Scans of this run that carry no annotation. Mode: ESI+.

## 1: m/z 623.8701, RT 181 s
m/z | height
540.0061 | 4
622.0286 | 100

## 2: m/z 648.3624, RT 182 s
m/z | height
133.0802 | 4
134.0857 | 2
144.0705 | 4
166.0863 | 5
177.1060 | 4
188.1018 | 2
337.1042 | 23
338.1141 | 4
445.1786 | 3
637.3686 | 5
645.3581 | 5
645.8820 | 8
646.3860 | 6
648.3632 | 100

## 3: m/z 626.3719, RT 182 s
m/z | height
89.0550 | 27
133.0832 | 34
146.0907 | 8
155.0959 | 12
177.1100 | 22
199.1275 | 8
221.1376 | 12
559.0157 | 5
622.0304 | 5
623.0315 | 100
623.3387 | 8
623.8718 | 7
624.0293 | 27
624.3688 | 11

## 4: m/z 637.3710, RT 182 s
m/z | height
89.0550 | 57
133.0828 | 100
144.0735 | 26
166.0867 | 29
177.1096 | 70
188.1037 | 60
210.1132 | 60
221.1364 | 36
232.1277 | 19
254.1380 | 23
321.1666 | 17
337.1030 | 22
634.3314 | 22
634.8405 | 19

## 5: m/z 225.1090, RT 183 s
m/z | height
81.0637 | 59
83.0805 | 90
121.0220 | 75
123.1131 | 63
137.0647 | 84
149.0932 | 86
159.9685 | 65
163.0760 | 80
170.0960 | 63
186.0448 | 63
191.1446 | 63
192.0663 | 61
207.1364 | 98
209.1454 | 100

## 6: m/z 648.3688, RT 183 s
m/z | height
89.0552 | 19
124.0771 | 7
133.0829 | 26
155.0976 | 7
177.1105 | 25
199.1250 | 8
221.1379 | 21
243.1522 | 7
265.1653 | 8
337.1046 | 84
338.1099 | 9
443.1938 | 23
646.3881 | 9
648.3629 | 100

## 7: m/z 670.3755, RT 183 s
m/z | height
133.0821 | 5
134.0852 | 2
144.0733 | 3
177.1105 | 5
188.1074 | 2
210.1174 | 3
346.2609 | 2
365.1400 | 2
659.3842 | 3
659.8845 | 2
667.3630 | 6
667.8949 | 11
668.4044 | 12
670.3724 | 100

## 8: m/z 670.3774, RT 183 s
m/z | height
89.0541 | 15
133.0820 | 28
146.0896 | 6
177.1084 | 16
199.1235 | 5
221.1395 | 8
243.1512 | 6
265.1628 | 4
287.1770 | 4
659.3850 | 5
667.3694 | 11
667.8905 | 14
668.4003 | 10
670.3744 | 100

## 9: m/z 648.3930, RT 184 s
m/z | height
83.0464 | 3
87.0390 | 4
89.0562 | 13
133.0835 | 17
155.0980 | 3
177.1106 | 16
233.1255 | 3
265.1720 | 3
309.1310 | 3
335.1847 | 10
337.1037 | 100
338.1075 | 4
351.2182 | 4
629.3201 | 3

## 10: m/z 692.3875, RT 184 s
m/z | height
133.0827 | 5
166.0890 | 4
177.1116 | 4
221.1392 | 2
276.1460 | 2
347.1446 | 2
383.2005 | 2
681.3976 | 6
681.9109 | 3
689.3795 | 7
689.9065 | 14
690.3931 | 5
690.4284 | 4
692.3882 | 100

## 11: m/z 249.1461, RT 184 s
m/z | height
99.0444 | 2
108.0674 | 2
110.0645 | 2
129.0434 | 3
177.0634 | 3
187.0762 | 3
204.0523 | 3
219.0979 | 2
231.0305 | 2
231.1372 | 4
232.1320 | 3
234.0675 | 2
236.1157 | 3
249.1452 | 100

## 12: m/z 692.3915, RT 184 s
m/z | height
89.0547 | 9
133.0813 | 22
177.1098 | 26
188.1029 | 7
199.1261 | 7
221.1372 | 10
243.1514 | 9
265.1620 | 7
379.1983 | 7
381.1892 | 8
689.3683 | 7
689.9061 | 10
690.4052 | 9
692.3889 | 100

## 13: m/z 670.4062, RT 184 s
m/z | height
89.0548 | 57
124.0761 | 19
133.0829 | 100
177.1118 | 41
221.1374 | 37
327.0756 | 18
353.1521 | 21
353.1924 | 18
361.1675 | 18
385.1951 | 19
407.9183 | 18
667.3606 | 38
667.9008 | 39
668.3932 | 32

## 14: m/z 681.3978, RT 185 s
m/z | height
89.0543 | 22
133.0832 | 19
188.1010 | 14
232.1287 | 12
337.1074 | 53
337.1973 | 11
338.1054 | 15
363.1832 | 11
365.1370 | 100
365.1912 | 26
366.1458 | 20
367.2089 | 13
369.2186 | 11
681.3914 | 21

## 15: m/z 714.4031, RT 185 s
m/z | height
89.0555 | 11
133.0822 | 16
144.0754 | 5
177.1110 | 11
199.1249 | 6
221.1397 | 4
243.1504 | 5
265.1631 | 8
276.1570 | 4
309.1872 | 7
711.3927 | 7
711.9255 | 20
712.4146 | 9
714.3987 | 100

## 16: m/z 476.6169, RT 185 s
m/z | height
80.0495 | 12
89.0541 | 61
102.0640 | 32
124.0762 | 27
133.0831 | 100
134.0854 | 9
144.0732 | 21
146.0914 | 29
155.0968 | 46
166.0855 | 15
177.1096 | 59
199.1227 | 13
221.1380 | 24
474.2500 | 12

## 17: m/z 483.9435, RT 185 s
m/z | height
89.0537 | 100
102.0643 | 30
124.0769 | 37
133.0823 | 54
144.0741 | 46
146.0896 | 30
155.0993 | 45
166.0900 | 46
177.1080 | 61
221.1379 | 39
481.2403 | 37
481.2712 | 38
481.9271 | 63
482.2556 | 81

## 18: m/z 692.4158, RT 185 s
m/z | height
89.0533 | 78
133.0838 | 92
134.0849 | 71
265.1584 | 61
287.1801 | 62
349.1679 | 100
365.1258 | 80
367.2028 | 83
379.2081 | 65
381.2090 | 64
439.2039 | 51
481.1595 | 52
485.2035 | 84
690.4078 | 83

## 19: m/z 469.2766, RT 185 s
m/z | height
80.0474 | 17
89.0548 | 54
102.0630 | 31
133.0835 | 49
144.0743 | 31
155.1011 | 13
166.0881 | 24
177.1084 | 19
190.1199 | 23
221.1355 | 30
261.1087 | 16
295.1526 | 16
466.2503 | 18
467.2604 | 100

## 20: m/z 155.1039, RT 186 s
m/z | height
79.0483 | 5
85.0236 | 9
93.0645 | 11
95.0804 | 95
96.0844 | 9
99.0760 | 12
101.0563 | 6
109.0965 | 34
113.0541 | 12
119.0834 | 13
127.1072 | 8
137.0942 | 33
140.0547 | 7
155.1040 | 100

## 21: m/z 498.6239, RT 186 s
m/z | height
89.0549 | 45
102.0642 | 21
124.0753 | 27
133.0822 | 100
144.0730 | 38
155.0942 | 30
166.0877 | 28
177.1100 | 73
188.1022 | 23
199.1214 | 20
210.1162 | 23
254.1452 | 14
496.5975 | 63
496.9343 | 30

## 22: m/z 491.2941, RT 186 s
m/z | height
80.0488 | 18
87.0397 | 16
89.0546 | 53
102.0641 | 42
124.0780 | 27
133.0833 | 100
144.0724 | 10
146.0896 | 24
155.0982 | 25
166.0871 | 12
177.1099 | 57
188.1012 | 13
199.1228 | 11
221.1356 | 11

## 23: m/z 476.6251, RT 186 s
m/z | height
87.0390 | 23
89.0545 | 49
102.0629 | 20
124.0764 | 56
133.0815 | 100
155.0948 | 60
166.0871 | 20
177.1115 | 76
221.1346 | 31
233.0766 | 20
249.1465 | 31
317.1275 | 17
389.6880 | 16
474.2475 | 20

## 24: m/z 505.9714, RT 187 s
m/z | height
80.0497 | 14
87.0393 | 12
89.0545 | 86
102.0627 | 46
124.0769 | 36
133.0826 | 100
144.0729 | 18
146.0910 | 36
155.0959 | 35
175.0893 | 12
177.1097 | 63
199.1199 | 11
221.1386 | 18
503.2588 | 14

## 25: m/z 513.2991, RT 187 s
m/z | height
87.0382 | 20
89.0536 | 66
102.0621 | 19
124.0772 | 30
133.0822 | 100
144.0735 | 45
146.0887 | 24
166.0868 | 45
177.1085 | 47
188.1017 | 27
210.1151 | 35
221.1354 | 37
254.1433 | 17
511.2762 | 42

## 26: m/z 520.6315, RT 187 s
m/z | height
80.0492 | 25
89.0542 | 95
102.0636 | 26
124.0783 | 40
133.0819 | 100
144.0743 | 32
155.0981 | 32
166.0877 | 28
168.1042 | 14
177.1123 | 73
188.1017 | 26
210.1146 | 33
221.1356 | 16
232.1301 | 17

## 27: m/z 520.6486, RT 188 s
m/z | height
80.0487 | 27
89.0542 | 76
102.0639 | 30
124.0766 | 56
131.0657 | 12
133.0837 | 100
144.0732 | 11
146.0906 | 28
155.0972 | 49
168.1052 | 10
177.1102 | 67
188.1015 | 19
199.1219 | 19
221.1374 | 26

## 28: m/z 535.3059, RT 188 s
m/z | height
80.0481 | 27
87.0369 | 18
89.0553 | 76
102.0637 | 27
124.0767 | 42
131.0632 | 17
133.0828 | 100
144.0771 | 17
146.0906 | 27
155.1004 | 28
166.0877 | 19
177.1109 | 53
188.1004 | 46
533.2803 | 37

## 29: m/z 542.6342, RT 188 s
m/z | height
89.0546 | 45
124.0763 | 18
133.0831 | 42
144.0744 | 24
146.0925 | 15
155.0952 | 17
166.0872 | 29
177.1116 | 33
188.1011 | 43
210.1150 | 14
221.1344 | 12
540.6285 | 39
540.9614 | 16
542.6332 | 100

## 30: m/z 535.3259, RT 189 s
m/z | height
80.0495 | 17
89.0552 | 70
102.0639 | 19
124.0781 | 37
133.0818 | 100
134.0848 | 13
146.0913 | 24
155.0962 | 29
177.1094 | 53
190.1184 | 11
199.1236 | 20
221.1335 | 23
243.1457 | 16
533.2750 | 17

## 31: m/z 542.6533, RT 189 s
m/z | height
87.0370 | 17
89.0539 | 81
124.0750 | 43
133.0829 | 89
144.0727 | 51
146.0929 | 37
166.0867 | 100
177.1095 | 73
188.1028 | 34
210.1131 | 17
233.0768 | 29
337.1055 | 60
540.6218 | 27
540.9595 | 46

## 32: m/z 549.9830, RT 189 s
m/z | height
80.0480 | 24
89.0540 | 79
102.0635 | 19
124.0777 | 34
133.0828 | 100
155.0972 | 16
166.0894 | 17
177.1106 | 92
199.1224 | 23
210.1145 | 19
221.1361 | 41
265.1634 | 18
337.1040 | 88
338.1097 | 26

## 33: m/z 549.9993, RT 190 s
m/z | height
89.0552 | 31
102.0627 | 18
124.0776 | 19
133.0831 | 67
146.0928 | 14
155.0979 | 22
166.0879 | 11
168.1037 | 9
177.1111 | 34
199.1267 | 10
221.1385 | 27
233.0757 | 11
337.1051 | 100
338.1059 | 19

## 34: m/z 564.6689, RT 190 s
m/z | height
80.0495 | 20
87.0398 | 16
89.0547 | 48
102.0635 | 26
124.0772 | 28
133.0821 | 100
146.0911 | 21
155.0960 | 36
177.1100 | 65
199.1249 | 28
210.1142 | 14
221.1369 | 40
249.1087 | 12
337.1038 | 56

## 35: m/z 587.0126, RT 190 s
m/z | height
89.0545 | 28
124.0785 | 57
133.0824 | 100
146.0900 | 33
155.0992 | 29
166.0881 | 59
177.1130 | 54
188.1012 | 25
199.1226 | 19
210.1154 | 21
221.1376 | 45
584.6543 | 36
584.9888 | 26
585.3358 | 20

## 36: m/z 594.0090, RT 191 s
m/z | height
89.0549 | 46
124.0753 | 23
133.0826 | 100
144.0747 | 14
146.0919 | 22
155.0958 | 25
166.0885 | 24
177.1094 | 71
178.1155 | 12
188.1021 | 28
199.1220 | 24
221.1367 | 39
232.1330 | 12
591.3164 | 14

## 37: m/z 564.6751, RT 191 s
m/z | height
80.0483 | 20
87.0375 | 13
89.0546 | 40
102.0666 | 25
124.0772 | 34
133.0824 | 100
146.0901 | 21
155.0965 | 55
177.1123 | 49
199.1197 | 16
221.1364 | 35
337.1050 | 50
338.1058 | 17
561.3237 | 17

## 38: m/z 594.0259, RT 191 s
m/z | height
89.0546 | 65
102.0628 | 20
124.0778 | 38
133.0830 | 100
146.0907 | 23
155.0966 | 31
177.1102 | 84
199.1240 | 40
221.1341 | 29
243.1525 | 18
265.1655 | 13
309.1904 | 13
591.3184 | 12
592.3246 | 12

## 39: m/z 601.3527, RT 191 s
m/z | height
89.0533 | 82
102.0633 | 41
124.0753 | 42
133.0812 | 100
144.0722 | 52
146.0932 | 37
166.0871 | 80
177.1087 | 100
188.1010 | 45
210.1145 | 61
232.1262 | 38
598.3658 | 45
599.3239 | 52
599.6696 | 48

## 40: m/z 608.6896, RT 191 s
m/z | height
87.0387 | 23
89.0537 | 53
102.0633 | 25
124.0766 | 25
133.0829 | 100
144.0737 | 20
155.0967 | 30
166.0878 | 17
168.1049 | 18
177.1102 | 94
199.1249 | 39
221.1340 | 35
243.1500 | 39
265.1641 | 23

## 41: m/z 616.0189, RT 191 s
m/z | height
89.0549 | 49
133.0827 | 79
144.0743 | 33
146.0899 | 21
166.0882 | 30
177.1130 | 53
188.1015 | 32
199.1232 | 18
210.1150 | 34
221.1363 | 35
232.1260 | 24
614.0046 | 29
614.3366 | 42
616.0112 | 100

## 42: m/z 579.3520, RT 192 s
m/z | height
87.0374 | 19
89.0529 | 81
133.0818 | 100
155.0945 | 43
175.0942 | 18
177.1087 | 54
199.1241 | 49
271.0798 | 22
337.1103 | 47
338.1080 | 21
365.1952 | 17
366.1426 | 37
577.3400 | 59
579.3465 | 77

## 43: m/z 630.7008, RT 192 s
m/z | height
89.0545 | 85
131.0695 | 22
133.0817 | 100
144.0757 | 40
146.0914 | 39
166.0874 | 44
177.1113 | 86
188.1013 | 39
199.1217 | 39
210.1120 | 45
232.1331 | 24
265.1640 | 27
628.6703 | 26
629.0156 | 37

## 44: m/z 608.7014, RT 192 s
m/z | height
89.0543 | 22
124.0752 | 35
133.0826 | 100
144.0728 | 18
155.0975 | 35
177.1096 | 59
190.1176 | 16
199.1207 | 20
221.1316 | 39
243.1532 | 19
265.1609 | 20
291.1543 | 19
337.1046 | 27
493.2260 | 17

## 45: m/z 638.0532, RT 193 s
m/z | height
80.0473 | 36
89.0540 | 56
124.0760 | 29
133.0822 | 100
146.0913 | 27
155.0933 | 21
166.0840 | 24
177.1105 | 67
221.1371 | 38
243.1541 | 19
265.1614 | 41
337.1026 | 16
635.3434 | 20
636.3247 | 25

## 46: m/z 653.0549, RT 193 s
m/z | height
89.0560 | 11
102.0626 | 5
124.0766 | 17
133.0825 | 34
146.0918 | 9
155.0965 | 20
177.1107 | 24
199.1234 | 11
212.1301 | 5
221.1353 | 12
243.1544 | 8
337.1054 | 100
338.1075 | 22
651.3571 | 8

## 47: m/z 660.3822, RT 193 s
m/z | height
89.0548 | 68
133.0822 | 100
144.0771 | 24
166.0894 | 56
177.1123 | 93
188.1014 | 48
210.1156 | 33
221.1374 | 48
232.1277 | 42
254.1423 | 26
349.1906 | 30
658.0428 | 41
658.3701 | 46
658.7013 | 51

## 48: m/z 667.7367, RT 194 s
m/z | height
80.0477 | 18
89.0538 | 94
102.0635 | 32
124.0751 | 26
133.0827 | 93
146.0919 | 30
155.0970 | 18
177.1093 | 100
188.1036 | 25
221.1359 | 43
232.1301 | 18
243.1515 | 23
351.2180 | 26
665.3336 | 27

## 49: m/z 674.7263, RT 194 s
m/z | height
89.0555 | 43
133.0815 | 81
177.1081 | 58
195.0938 | 17
199.1265 | 22
221.1369 | 29
254.1479 | 17
265.1610 | 15
335.1855 | 38
337.1045 | 18
365.1369 | 50
672.7028 | 19
673.0429 | 36
674.7191 | 100

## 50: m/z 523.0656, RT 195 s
m/z | height
80.0494 | 38
89.0552 | 73
102.0624 | 64
124.0776 | 40
133.0830 | 100
144.0734 | 18
146.0906 | 44
155.0979 | 26
168.1048 | 14
177.1102 | 59
199.1267 | 30
221.1398 | 22
521.2751 | 20
521.3162 | 17

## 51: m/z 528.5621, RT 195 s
m/z | height
89.0547 | 56
102.0649 | 36
124.0788 | 20
133.0824 | 100
144.0743 | 47
146.0915 | 34
155.0968 | 43
166.0886 | 28
177.1101 | 91
188.1020 | 27
199.1245 | 19
210.1154 | 21
221.1399 | 22
526.3000 | 22

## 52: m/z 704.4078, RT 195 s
m/z | height
89.0528 | 19
133.0840 | 77
144.0741 | 28
166.0853 | 26
177.1108 | 38
188.0936 | 19
201.1248 | 20
210.1124 | 30
254.1445 | 19
365.1355 | 29
389.1919 | 23
501.2388 | 21
702.4154 | 30
704.3979 | 100

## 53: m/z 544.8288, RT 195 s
m/z | height
80.0488 | 21
89.0543 | 70
102.0630 | 24
117.0876 | 9
124.0774 | 42
133.0826 | 100
144.0735 | 15
146.0915 | 42
155.0966 | 35
168.1036 | 14
177.1097 | 64
199.1232 | 18
221.1366 | 35
337.1035 | 29

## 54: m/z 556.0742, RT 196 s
m/z | height
80.0486 | 28
87.0380 | 20
89.0543 | 77
102.0628 | 34
124.0774 | 52
133.0827 | 100
146.0925 | 28
155.0973 | 45
166.0869 | 19
168.1046 | 13
177.1099 | 71
199.1239 | 21
221.1355 | 20
554.3046 | 13

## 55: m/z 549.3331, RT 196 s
m/z | height
80.0492 | 13
89.0550 | 62
102.0644 | 19
124.0769 | 32
133.0836 | 66
146.0893 | 21
155.0965 | 23
166.0881 | 19
177.1082 | 29
188.1022 | 15
210.1188 | 14
337.1066 | 100
338.1086 | 25
547.2896 | 19

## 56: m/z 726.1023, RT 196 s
m/z | height
89.0556 | 42
124.0756 | 22
133.0835 | 100
155.0970 | 25
168.1054 | 26
177.1095 | 70
190.1189 | 22
199.1278 | 27
210.1153 | 26
212.1288 | 22
221.1427 | 33
243.1520 | 25
265.1662 | 31
413.2169 | 21

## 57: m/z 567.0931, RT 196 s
m/z | height
80.0489 | 25
89.0544 | 72
102.0629 | 23
124.0769 | 33
133.0827 | 100
146.0905 | 29
155.0976 | 35
177.1096 | 68
199.1231 | 18
210.1155 | 13
221.1373 | 37
243.1503 | 13
265.1641 | 13
565.3693 | 13

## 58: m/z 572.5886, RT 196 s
m/z | height
80.0485 | 19
89.0548 | 61
102.0632 | 26
124.0777 | 33
133.0829 | 100
144.0743 | 40
155.0975 | 21
166.0884 | 30
177.1086 | 50
188.1017 | 19
199.1223 | 15
210.1151 | 19
221.1353 | 17
337.1052 | 17

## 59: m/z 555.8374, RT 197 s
m/z | height
80.0464 | 24
89.0545 | 75
102.0636 | 33
124.0777 | 68
133.0819 | 100
146.0912 | 19
155.0981 | 27
166.0876 | 14
177.1094 | 87
199.1236 | 13
221.1296 | 12
337.0999 | 10
553.3030 | 16
553.3361 | 15

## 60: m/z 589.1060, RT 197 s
m/z | height
80.0488 | 15
87.0397 | 19
89.0544 | 68
102.0631 | 34
124.0775 | 52
133.0824 | 100
146.0909 | 33
155.0962 | 31
166.0887 | 12
168.1059 | 12
177.1099 | 85
188.1009 | 12
199.1237 | 21
221.1384 | 30

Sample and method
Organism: Homo sapiens
Acquired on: maXis
Clinical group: healthy
Material: skin
Title: DrugMetabolism
